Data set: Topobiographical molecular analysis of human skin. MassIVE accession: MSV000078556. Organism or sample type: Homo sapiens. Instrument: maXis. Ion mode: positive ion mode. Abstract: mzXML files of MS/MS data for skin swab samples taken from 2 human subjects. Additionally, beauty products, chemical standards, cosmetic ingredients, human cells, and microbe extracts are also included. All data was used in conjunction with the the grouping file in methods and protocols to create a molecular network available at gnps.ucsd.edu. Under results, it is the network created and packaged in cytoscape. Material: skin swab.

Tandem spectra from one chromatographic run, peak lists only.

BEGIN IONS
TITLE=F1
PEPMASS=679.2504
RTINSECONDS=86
199.0581 5
235.0669 5
275.0164 5
331.2098 4
331.9375 4
335.1970 4
336.0942 4
337.1047 57
338.1063 13
339.1025 4
365.1334 100
366.1368 14
367.1450 4
369.0484 4
383.0933 4
406.8731 4
419.0458 4
423.0356 4
427.1592 4
436.0269 4
447.0640 4
475.1651 4
518.8569 4
540.0779 5
559.0323 4
563.1671 4
573.1710 4
661.9567 4
END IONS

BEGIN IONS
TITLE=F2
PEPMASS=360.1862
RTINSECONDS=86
105.0319 45
106.0372 11
120.0693 4
125.0254 3
149.0226 4
155.0421 5
163.0092 4
163.0731 100
164.0781 26
165.0781 3
181.0450 4
197.0073 4
199.0568 4
215.0177 5
244.9627 4
248.0852 5
257.0668 4
319.1747 4
321.1194 4
331.2091 3
337.0680 3
341.1122 6
346.1958 4
END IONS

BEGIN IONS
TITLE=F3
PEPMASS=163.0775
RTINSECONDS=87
105.0326 100
106.0360 16
109.0435 6
113.9620 6
116.0493 7
117.0366 8
118.0367 6
121.0516 7
123.0856 7
127.0498 6
130.0572 6
131.0459 7
139.9788 5
141.0589 6
143.9987 5
147.0383 5
147.9631 7
150.0477 6
151.0699 6
163.0737 38
END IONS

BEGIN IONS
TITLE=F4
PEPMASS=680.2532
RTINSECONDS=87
107.0863 4
298.9818 5
333.9907 5
335.1580 4
337.1017 73
337.1957 4
338.1104 8
339.1063 3
341.0729 6
357.0290 4
362.9588 4
365.1342 100
366.1377 22
367.1384 4
421.1972 4
443.0290 5
467.0995 5
499.6061 4
504.5108 5
509.0894 5
556.0604 5
638.1283 5
END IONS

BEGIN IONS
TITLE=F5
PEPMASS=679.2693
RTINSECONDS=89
145.1879 4
223.0738 4
229.1183 3
256.9042 4
261.1123 5
298.0784 4
321.0956 4
337.1034 35
337.2578 4
338.1065 12
339.1048 3
365.0689 4
365.1341 100
366.1383 29
367.1419 6
489.9832 3
510.1263 3
512.8376 3
540.1194 5
604.0724 3
661.0309 4
END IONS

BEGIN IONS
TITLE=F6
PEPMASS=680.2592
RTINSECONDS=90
183.0058 4
267.0629 5
337.1031 42
338.1053 12
339.1044 5
365.1333 100
366.1382 27
367.1389 6
381.2627 5
387.0141 5
390.0646 4
483.3257 4
539.5883 4
545.1212 5
633.1500 3
652.0451 5
END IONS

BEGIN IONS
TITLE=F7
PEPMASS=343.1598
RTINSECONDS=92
105.0325 38
106.0364 6
121.9764 4
163.0741 100
164.0772 11
165.0793 4
178.1090 4
181.0824 4
183.0950 10
212.1006 3
260.9703 4
286.0343 3
286.0948 4
300.0036 3
322.8685 4
325.1374 3
327.0795 5
341.1073 3
341.1542 2
341.2588 3
END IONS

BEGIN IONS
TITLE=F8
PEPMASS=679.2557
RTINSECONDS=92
122.0357 4
160.9999 4
239.0553 4
244.2319 4
286.1755 4
297.0563 5
297.0940 4
305.0279 4
327.2056 4
335.2089 4
337.1017 73
337.1482 4
337.8166 4
338.1033 25
339.1035 4
343.9834 4
365.1339 100
366.1352 19
367.1375 4
377.1779 4
381.1019 4
383.1008 7
395.0733 4
395.1246 5
452.9641 4
463.5313 4
482.1285 5
495.1234 4
520.0664 4
522.8539 4
578.9109 5
618.3308 4
631.2114 4
645.2596 4
END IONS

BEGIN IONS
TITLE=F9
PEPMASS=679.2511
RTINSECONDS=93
114.0490 4
163.0756 4
171.0302 5
178.0931 4
181.0102 4
183.0730 5
197.0240 4
204.0879 4
215.0206 4
224.0042 4
245.0062 4
260.9928 4
279.0467 4
283.9735 4
337.1033 66
338.1070 15
338.1547 5
343.1506 5
344.1678 4
351.0102 4
365.1356 100
366.1389 28
367.1409 7
583.0226 5
587.0572 4
630.0582 4
END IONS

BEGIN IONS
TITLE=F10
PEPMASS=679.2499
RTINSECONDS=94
114.0363 4
179.0017 4
182.0924 4
313.2143 4
335.2199 4
337.1016 63
338.1029 13
339.1095 3
365.1334 100
366.1384 35
366.1904 3
367.1403 6
368.1588 3
373.9877 4
382.1248 4
427.1015 3
503.1364 3
519.9214 4
531.4585 4
END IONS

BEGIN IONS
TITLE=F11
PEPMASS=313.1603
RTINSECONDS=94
105.0319 53
106.0375 5
109.0207 6
138.9816 5
139.0355 13
149.0581 100
150.0634 8
150.9819 5
159.1160 5
169.0869 5
177.0894 21
183.0972 6
227.1634 5
249.1209 5
265.0134 5
293.1136 3
313.1558 14
END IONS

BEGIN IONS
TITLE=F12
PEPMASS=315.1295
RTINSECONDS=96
105.0323 35
106.0346 4
132.0986 3
148.9903 4
149.0588 100
150.0609 12
151.0686 4
177.0898 26
178.0915 4
191.0727 5
196.0737 5
279.1465 5
282.9360 3
297.1798 4
303.1906 4
304.1191 4
313.1264 3
313.1589 8
END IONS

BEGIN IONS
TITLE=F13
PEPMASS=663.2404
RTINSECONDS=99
149.0558 7
212.0717 7
243.1023 7
247.0832 10
306.1158 7
317.8902 8
318.9829 8
319.0255 7
321.1262 7
327.1158 8
337.1017 12
338.1091 8
345.0869 8
350.2061 8
353.0822 5
365.1338 100
366.1386 22
378.1633 7
406.0433 7
434.0736 8
478.1208 7
493.5102 9
501.0916 7
517.0920 7
571.2020 7
583.5749 7
644.0685 8
END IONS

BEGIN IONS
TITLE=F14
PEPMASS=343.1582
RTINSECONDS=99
104.9085 2
105.0323 36
115.9808 3
123.0450 2
137.9803 2
141.0661 2
149.9017 2
160.9899 2
163.0742 100
164.0775 14
165.0897 3
177.0970 3
181.0418 2
183.0973 3
185.0745 3
201.0067 3
204.0483 2
209.0772 3
215.0294 3
227.0556 2
228.0724 3
230.0281 2
243.0497 2
245.1930 3
255.0244 3
257.1433 3
263.1702 3
277.0710 2
301.0860 3
309.0203 2
316.8879 2
327.0790 5
332.0751 3
END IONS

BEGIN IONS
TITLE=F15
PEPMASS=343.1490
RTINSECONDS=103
92.0555 2
105.0324 41
106.0369 7
112.0831 2
117.0668 2
123.0416 2
129.0521 2
141.1133 2
155.0744 3
156.0861 2
163.0749 100
164.0782 13
165.0309 3
169.1582 2
171.0563 3
181.0459 4
182.0496 2
183.0623 2
183.0995 3
195.0561 2
210.0183 2
211.0799 2
211.9763 2
215.0469 2
226.0114 2
239.0647 3
282.0739 2
301.0343 2
304.9761 2
313.2144 2
321.8443 2
327.0720 2
341.1906 3
END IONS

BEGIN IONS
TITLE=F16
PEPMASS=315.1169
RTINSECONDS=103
105.0319 28
106.0438 5
107.0350 4
110.9494 4
139.0426 4
149.0581 100
150.0591 8
151.0645 4
177.0912 25
178.0932 9
179.0656 4
200.1030 4
216.1182 4
219.0509 4
220.9529 4
227.0587 4
247.0301 4
252.9902 4
255.1070 4
257.0637 4
273.0615 4
278.1840 4
280.2870 4
290.0803 4
312.3249 5
313.1604 10
END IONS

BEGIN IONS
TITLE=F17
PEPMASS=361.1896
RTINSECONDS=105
99.1160 4
105.0319 20
106.0347 9
135.0466 4
140.0455 4
149.0535 4
163.0744 100
164.0781 14
181.0291 4
182.0470 4
183.0920 4
185.0854 5
185.8706 5
216.0219 5
239.0740 5
249.1439 4
321.1056 4
325.0916 4
END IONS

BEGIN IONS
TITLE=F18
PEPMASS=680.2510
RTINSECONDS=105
105.0350 3
120.0780 3
151.9902 3
163.0701 2
165.9337 3
211.0250 3
212.9297 3
229.0853 3
269.9755 3
309.1217 3
311.0157 3
335.1873 3
337.0608 3
337.1021 45
338.1065 11
339.1181 2
365.1347 100
366.1369 28
366.2351 3
367.1397 4
409.0497 2
427.2702 3
444.0970 2
453.0913 3
511.1284 4
513.1260 3
541.0718 3
550.6077 2
595.6487 3
642.7223 3
665.3114 2
673.2786 3
END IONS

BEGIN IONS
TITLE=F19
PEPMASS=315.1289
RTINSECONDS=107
105.0322 26
106.0345 7
149.0575 100
150.0634 17
168.9927 6
177.0895 26
178.0885 3
181.1200 5
197.0771 4
216.0130 4
227.0287 4
229.0733 4
258.0112 5
272.9530 5
283.0966 4
295.0177 4
313.1595 12
313.1904 4
END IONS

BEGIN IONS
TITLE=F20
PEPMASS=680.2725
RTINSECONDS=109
105.0307 6
113.0766 3
149.0656 3
163.0730 2
173.0957 3
195.0228 3
197.0102 3
201.1082 3
203.0187 3
212.0660 3
239.0524 3
287.9610 4
297.0222 4
301.0274 3
321.0423 3
337.1011 38
337.1521 3
338.1080 8
339.1074 5
348.0368 5
365.1345 100
366.1378 26
367.1425 7
371.1060 3
395.2514 3
428.0925 3
467.1041 3
515.5698 4
520.1620 3
566.0536 3
END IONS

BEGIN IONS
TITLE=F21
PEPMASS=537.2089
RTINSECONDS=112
119.0867 8
136.0720 7
144.0833 10
182.0469 8
183.1080 5
185.0069 10
215.0119 9
223.0870 8
225.1017 17
254.0602 10
312.9541 8
316.0745 9
337.1020 100
338.1057 27
339.1096 13
339.1495 8
341.2384 8
365.1374 21
408.1856 8
448.2671 8
480.4932 7
494.1289 9
507.4940 8
519.0018 10
530.7348 12
535.2537 8
END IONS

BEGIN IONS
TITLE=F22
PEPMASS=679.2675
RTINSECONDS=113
117.0538 3
169.0134 4
183.0354 4
191.0005 4
203.0413 3
245.0903 3
294.0589 4
337.1028 52
338.1039 18
339.1087 7
340.1504 3
343.9909 3
346.9879 3
350.9917 4
365.1340 100
366.1389 26
367.1378 7
368.1461 4
379.0763 3
391.9066 3
402.1507 4
410.9618 4
412.1193 4
442.9036 3
454.7177 4
489.5609 3
522.0544 5
522.1771 3
543.0250 3
574.8047 4
591.1475 4
637.3403 4
643.3523 3
652.0906 4
659.5240 3
667.3127 4
END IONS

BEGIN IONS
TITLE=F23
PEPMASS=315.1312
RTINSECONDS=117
105.0328 35
106.0336 7
107.0329 5
112.9686 5
123.0394 11
149.0588 100
150.0605 26
168.0920 9
177.0907 29
194.0883 5
207.0583 7
212.0690 7
213.0400 6
235.0487 11
245.1184 7
251.0870 6
253.1389 6
270.0572 7
285.0099 7
297.2073 6
306.0638 5
313.0667 6
313.1614 30
END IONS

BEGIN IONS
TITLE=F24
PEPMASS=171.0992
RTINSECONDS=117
93.0329 2
95.0495 2
96.0874 2
100.9913 2
109.0272 5
109.0619 5
110.0674 2
111.0048 3
112.0433 2
114.9639 2
115.9616 2
118.1578 2
121.0464 3
123.0482 2
123.0824 2
125.0566 2
125.9832 2
126.0304 7
127.0348 3
127.0768 2
129.0386 2
130.0501 2
132.9500 2
138.0411 2
141.0534 20
142.0193 2
148.0212 2
150.0089 2
151.0749 3
153.0208 2
154.0264 2
159.0660 2
167.0317 2
168.9747 2
169.0468 25
171.0982 100
END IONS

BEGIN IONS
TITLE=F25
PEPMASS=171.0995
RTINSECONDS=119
93.0367 2
99.0764 2
101.0552 2
107.0823 2
109.0267 1
109.0633 4
110.0674 2
111.0054 3
112.0093 2
123.0813 2
125.0935 2
126.0286 6
126.9513 2
128.0423 2
131.9991 2
136.0836 2
138.0481 2
139.0403 2
141.0536 14
142.0565 3
144.1024 2
145.0155 2
151.0374 3
151.0700 3
155.0298 2
155.1049 3
169.0473 13
171.0983 100
END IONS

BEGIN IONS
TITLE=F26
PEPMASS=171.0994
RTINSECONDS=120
93.0336 1
103.0415 3
107.0823 3
109.0287 4
109.0561 1
109.0997 1
110.0305 1
110.9766 1
111.0068 2
111.0457 1
111.0782 2
113.0619 1
113.9642 2
116.9700 1
124.0166 1
124.9899 1
125.0543 1
125.0943 1
127.0768 1
129.0386 1
132.0004 1
133.0578 1
136.9012 1
137.0918 1
138.0961 1
141.0538 14
142.0601 2
142.0952 1
143.0542 1
149.0268 1
151.0375 2
155.0298 2
155.1015 1
168.9721 1
169.0477 14
171.0979 100
END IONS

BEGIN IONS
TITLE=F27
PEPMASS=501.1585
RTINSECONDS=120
129.1041 7
133.0493 7
137.0616 9
138.0668 8
139.0403 15
155.0744 7
163.0600 7
185.0800 13
186.0821 8
188.0835 6
205.0764 9
211.0598 9
211.1320 8
213.0338 5
224.0133 7
225.0828 7
232.1287 7
236.1229 7
245.1527 6
256.9968 6
258.9863 6
278.9971 7
291.0850 5
312.9894 7
317.0863 7
323.0830 5
331.0544 8
343.1436 8
351.1595 7
353.1182 7
379.0998 6
423.0316 6
443.3010 6
457.1420 7
501.1580 100
END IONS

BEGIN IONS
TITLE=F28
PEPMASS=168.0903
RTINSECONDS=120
91.0625 9
97.9949 9
107.0514 9
108.0225 10
109.0268 16
109.0997 8
110.0403 7
111.0056 27
112.0090 15
117.0902 12
121.0976 9
123.0791 14
125.0608 15
126.0292 19
126.9737 8
127.9659 7
129.0213 9
131.1057 36
132.0050 8
132.0621 7
133.0670 11
139.0661 8
141.0540 40
142.0581 14
146.0328 8
146.0805 10
148.0479 7
148.0745 9
149.1158 100
150.1179 27
151.0739 28
159.0835 9
166.0388 9
166.1233 7
166.1438 7
168.0883 52
END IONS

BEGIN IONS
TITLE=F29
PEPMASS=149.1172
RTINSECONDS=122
93.0559 22
93.0693 20
98.9755 21
105.0317 99
106.0357 100
109.0705 29
112.0495 22
118.0908 18
121.0561 24
125.0344 27
129.0206 20
130.0728 22
138.0575 22
147.0819 48
149.1141 23
END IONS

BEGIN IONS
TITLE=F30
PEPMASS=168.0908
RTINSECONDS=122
93.0329 5
95.0864 5
97.0260 4
105.0654 5
107.0844 4
109.0635 4
111.0083 10
111.0397 4
112.0116 5
112.0441 9
115.0055 4
117.0883 11
118.0951 5
123.0484 5
125.0599 9
125.0967 4
126.0310 14
126.0949 5
127.0376 5
130.0112 5
131.0087 5
131.0838 5
131.1053 10
132.1102 5
141.0535 29
141.9246 4
142.0573 12
146.0421 5
147.0307 4
149.1154 100
150.1204 5
151.0741 8
152.0755 4
152.1055 4
154.9878 4
168.0894 34
END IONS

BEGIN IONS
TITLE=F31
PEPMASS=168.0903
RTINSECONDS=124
78.0624 13
107.0494 13
108.0907 11
109.0249 18
109.0415 12
109.0664 13
111.0084 48
112.0456 13
115.0087 12
117.0905 28
118.0929 12
120.0955 14
122.0995 11
123.0425 14
124.0471 17
125.0580 13
127.0320 13
129.0251 13
131.1076 17
139.0732 18
141.0524 59
147.0301 14
149.0195 11
149.0535 13
149.1153 87
149.9626 13
150.1192 21
151.0356 11
151.0736 24
151.1311 15
152.9501 12
153.0164 11
154.0209 13
158.0596 13
166.0926 12
168.0889 100
END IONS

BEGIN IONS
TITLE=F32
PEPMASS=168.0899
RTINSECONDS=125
91.0532 6
94.0655 8
103.0394 7
107.0864 7
109.0278 11
110.0355 7
111.0059 14
111.0457 9
112.0200 8
112.0452 8
117.0883 20
118.0929 7
120.0715 7
121.0517 7
121.0998 8
123.1179 7
124.0167 8
125.0590 9
126.0278 18
131.1052 17
139.9843 6
141.0533 16
142.0598 9
143.1018 7
148.8933 7
149.1159 100
149.1481 10
149.9645 7
150.1202 13
151.0749 20
152.0466 7
153.0956 7
165.0233 8
165.9568 6
166.1284 8
168.0890 61
END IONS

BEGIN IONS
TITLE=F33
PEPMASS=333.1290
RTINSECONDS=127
84.8837 5
105.0351 7
109.0602 6
137.0594 35
138.0622 13
149.0592 100
150.0593 8
151.0358 5
151.0627 5
161.0379 6
166.0874 5
167.0689 60
168.0693 8
185.0475 5
187.0950 5
195.0728 6
201.0575 5
205.0939 10
246.0032 6
259.0630 6
261.1697 5
267.0975 5
269.0486 5
271.0934 5
273.0615 5
284.1011 5
285.0670 5
289.1026 5
292.0714 5
303.1196 13
304.1284 8
313.1371 5
315.1190 21
316.1298 10
316.1877 5
317.1217 9
END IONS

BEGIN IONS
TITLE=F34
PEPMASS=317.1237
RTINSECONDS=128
105.0323 10
124.0549 2
139.0386 3
149.0583 41
150.0599 2
151.0592 2
160.0730 3
167.0695 2
170.0521 2
171.0984 100
172.1014 4
177.0884 5
182.0537 6
185.0815 7
193.0436 3
194.0574 8
197.0797 10
198.0810 2
208.0704 2
209.0796 8
224.1263 2
227.0879 8
228.0946 2
235.0934 3
251.0899 5
263.0904 8
281.1011 14
END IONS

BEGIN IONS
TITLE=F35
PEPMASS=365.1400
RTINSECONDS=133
98.9774 14
104.0590 13
106.0396 13
109.0290 13
119.0823 12
123.0470 13
124.0492 14
137.0580 27
149.0204 12
153.0508 13
163.0726 28
166.0811 14
167.0699 100
170.0928 15
182.0737 13
185.0812 20
191.0670 19
193.0536 13
201.0856 18
206.0923 13
211.0538 14
214.9797 13
215.0759 12
221.0828 12
225.1035 13
234.9922 13
243.0957 15
244.0987 14
245.0404 12
259.0540 13
268.0774 15
299.0505 13
303.0900 12
334.1178 13
345.0093 13
345.1379 13
END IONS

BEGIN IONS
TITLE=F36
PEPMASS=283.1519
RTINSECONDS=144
98.9755 7
101.0592 6
111.0814 6
117.0001 7
120.0803 7
121.1086 7
137.0584 6
142.0738 6
150.1283 6
153.0927 6
157.0639 6
161.0707 6
163.0710 9
179.1056 8
181.0585 9
187.1118 6
193.0886 6
196.0710 7
209.0788 7
209.1138 6
211.0911 7
219.0127 7
219.1333 6
223.0885 6
227.0857 6
233.0936 7
239.0095 6
240.1172 6
243.0259 12
251.0587 6
259.0290 15
265.1402 12
276.0924 7
281.0965 14
281.1348 44
283.1497 100
END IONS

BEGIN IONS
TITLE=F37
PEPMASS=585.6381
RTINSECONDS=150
106.0458 8
115.0491 9
124.0758 8
129.1007 12
139.0801 7
141.1062 7
154.0584 8
187.1058 8
199.0711 12
225.1304 12
229.1107 8
237.2085 8
243.0930 8
253.1166 7
265.1235 7
268.1529 11
282.1425 9
283.1473 11
297.1601 8
315.2018 8
323.1496 11
325.2056 16
338.1028 7
344.1052 7
344.2122 8
365.1347 17
414.1397 7
419.6523 8
425.1932 8
431.6621 7
439.7294 8
472.2398 8
482.1636 8
527.6475 8
570.7032 8
585.6349 100
END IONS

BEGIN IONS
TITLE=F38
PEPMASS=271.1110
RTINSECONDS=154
99.0427 9
119.0433 7
121.0648 8
137.0873 7
139.0509 7
145.0466 8
149.0558 7
152.0616 7
152.9992 8
173.0904 8
176.1299 9
182.0710 8
183.0811 7
184.0697 8
192.0247 9
193.0647 7
193.1310 8
207.0411 8
209.0829 9
221.0563 8
225.1125 8
229.0110 14
231.0550 8
232.0801 7
237.1094 11
239.0697 8
239.1275 8
241.0052 9
243.1302 8
247.0225 30
248.0247 7
249.0653 7
261.1021 9
265.0402 8
269.1071 7
271.1109 100
END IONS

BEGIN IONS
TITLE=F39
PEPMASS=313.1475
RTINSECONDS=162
105.0330 49
109.0996 8
115.0534 11
120.0770 31
121.0870 10
137.0198 9
149.0194 8
149.0581 100
150.0607 13
151.0369 40
152.0595 10
153.0680 9
166.0797 8
167.0829 9
177.0896 9
180.0272 10
186.0820 8
194.0660 9
195.0643 9
211.0736 25
213.0747 9
218.9925 9
220.0760 16
225.0909 16
231.0605 15
237.0906 31
239.1107 13
251.1030 12
273.0410 24
277.1304 9
279.1366 31
291.0523 9
295.0782 21
295.1297 31
311.1115 13
311.1537 10
END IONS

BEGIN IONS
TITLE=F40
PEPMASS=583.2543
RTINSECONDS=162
105.0368 6
109.0622 5
111.0415 5
125.0610 5
131.0837 6
138.1275 6
147.0046 5
163.0707 7
183.0918 5
184.0589 5
201.1110 5
211.0394 5
219.1100 6
237.1105 5
241.1009 21
243.0899 5
249.1079 12
255.0466 5
263.1331 6
267.1525 11
280.1205 5
290.1309 5
309.1740 5
325.1518 5
337.1052 13
339.1115 7
365.1324 100
366.1367 30
367.1464 11
369.2228 8
407.1498 5
418.1532 5
469.1687 5
469.5348 6
494.8715 5
543.2844 6
END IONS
